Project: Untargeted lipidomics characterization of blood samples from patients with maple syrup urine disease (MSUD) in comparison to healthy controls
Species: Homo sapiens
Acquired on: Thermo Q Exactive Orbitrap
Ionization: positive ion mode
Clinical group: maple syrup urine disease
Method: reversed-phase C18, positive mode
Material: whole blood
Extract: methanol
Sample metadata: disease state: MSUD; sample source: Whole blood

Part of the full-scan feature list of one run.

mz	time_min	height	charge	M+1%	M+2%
264.0901	0.68	2.6e4	-	-	-
369.1825	0.68	2.1e4	-	-	-
221.1228	0.68	1.6e4	-	-	-
200.1131	0.68	1.1e4	-	-	-
223.0636	0.70	2.2e5	-	-	-
414.3364	0.70	1.5e5	1	28	-
225.0593	0.70	1.8e4	-	-	-
343.2242	0.70	9.4e3	-	-	-
384.2742	0.72	1.5e4	-	-	-
335.2213	0.72	1.1e4	-	-	-
244.1028	0.74	7.1e4	-	-	-
396.3104	0.74	2.4e4	-	-	-
243.1185	0.74	2.0e4	-	-	-
298.1871	0.74	1.9e4	-	-	-
202.0923	0.77	6.8e4	-	-	-
297.2422	0.77	6.2e4	1	19	-
227.1059	0.77	5.6e4	-	-	-
318.3000	0.77	2.5e4	-	-	-
335.1980	0.77	2.1e4	-	-	-
183.1379	0.77	1.5e4	-	-	-
144.9821	0.77	1.4e4	-	-	-
351.0128	0.77	1.2e4	-	-	-
761.2199	0.77	1.1e4	-	-	-
344.2274	0.77	1.1e4	-	-	-
142.9481	0.77	9.9e3	-	-	-
698.1794	0.79	7.4e4	-	-	-
462.2973	0.79	3.9e4	-	-	-
349.2370	0.79	2.0e4	-	-	-
752.1087	0.79	1.9e4	-	-	-
361.2733	0.79	1.8e4	-	-	-
359.2213	0.79	1.3e4	-	-	-
546.2824	0.81	2.0e5	1	31	-
657.2027	0.81	1.3e5	1	45	12
484.2538	0.81	4.1e4	-	-	-
614.1812	0.83	1.7e5	1	36	-
714.1534	0.83	1.2e5	1	48	14
1231.3460	0.83	4.8e4	1	71	39
183.0614	0.83	4.4e4	-	-	-
570.2822	0.83	4.3e4	-	-	-
563.2652	0.83	3.1e4	-	-	-
1249.3578	0.83	1.9e4	1	83	-
139.0865	0.83	1.7e4	-	-	-
699.1825	0.85	3.3e4	-	-	-
675.2430	0.85	2.2e4	-	-	-
736.1354	0.85	2.0e4	-	-	-
141.0909	0.85	1.2e4	-	-	-
356.3521	0.85	8.5e3	-	-	-
304.2996	0.87	4.4e4	-	-	-
621.3029	0.87	3.6e4	-	-	-
603.2929	0.87	3.2e4	-	-	-
638.3295	0.87	2.8e4	-	-	-
522.2379	0.87	2.4e4	-	-	-
226.1114	0.87	2.2e4	-	-	-
463.2119	0.87	1.8e4	-	-	-
164.9300	0.87	1.3e4	-	-	-
465.3574	0.87	1.3e4	-	-	-
506.2384	0.87	1.2e4	-	-	-
134.1176	0.87	1.1e4	-	-	-
155.0815	0.87	1.0e4	-	-	-
572.2984	0.90	3.2e4	-	-	-
522.2823	0.90	2.4e4	-	-	-
1129.3147	0.90	1.2e4	-	-	-
680.4796	0.90	1.2e4	-	-	-
230.2478	0.92	1.1e5	1	17	-
422.3260	0.92	8.2e4	1	32	-
129.1023	0.92	1.1e4	-	-	-
215.1026	0.92	1.1e4	-	-	-
315.1778	0.92	1.1e4	-	-	-
140.0019	0.92	1.0e4	-	-	-
275.1253	0.92	1.0e4	-	-	-
182.1903	0.92	9.5e3	-	-	-
188.1644	0.92	8.7e3	-	-	-
194.1174	0.94	8.7e4	-	-	-
181.0283	0.94	5.7e4	-	-	-
227.2231	0.94	3.2e4	-	-	-
225.0719	0.94	3.1e4	-	-	-
542.2064	0.94	1.9e4	-	-	-
242.1235	0.94	1.8e4	-	-	-
339.3449	0.94	1.6e4	-	-	-
237.1694	0.94	1.4e4	-	-	-
221.1536	0.94	1.3e4	-	-	-
267.1593	0.94	1.2e4	-	-	-
167.1179	0.94	1.1e4	-	-	-
324.2379	0.94	1.1e4	-	-	-
154.1227	0.94	1.1e4	-	-	-
384.3339	0.94	9.6e3	-	-	-
211.1440	0.94	8.8e3	-	-	-
222.0549	0.96	1.4e4	-	-	-
274.2010	0.96	1.2e4	-	-	-
773.2737	0.96	9.2e3	-	-	-
402.2377	0.98	8.5e4	-	-	-
362.2451	0.98	8.2e4	1	24	-
418.2115	0.98	6.9e4	-	-	-
542.3242	0.98	4.4e4	-	-	-
254.2476	0.98	3.5e4	-	-	-
272.2581	0.98	2.7e4	-	-	-
282.2789	0.98	1.5e4	-	-	-
249.1847	0.98	1.1e4	-	-	-
258.1699	0.98	1.1e4	-	-	-
258.2063	0.98	9.8e3	-	-	-
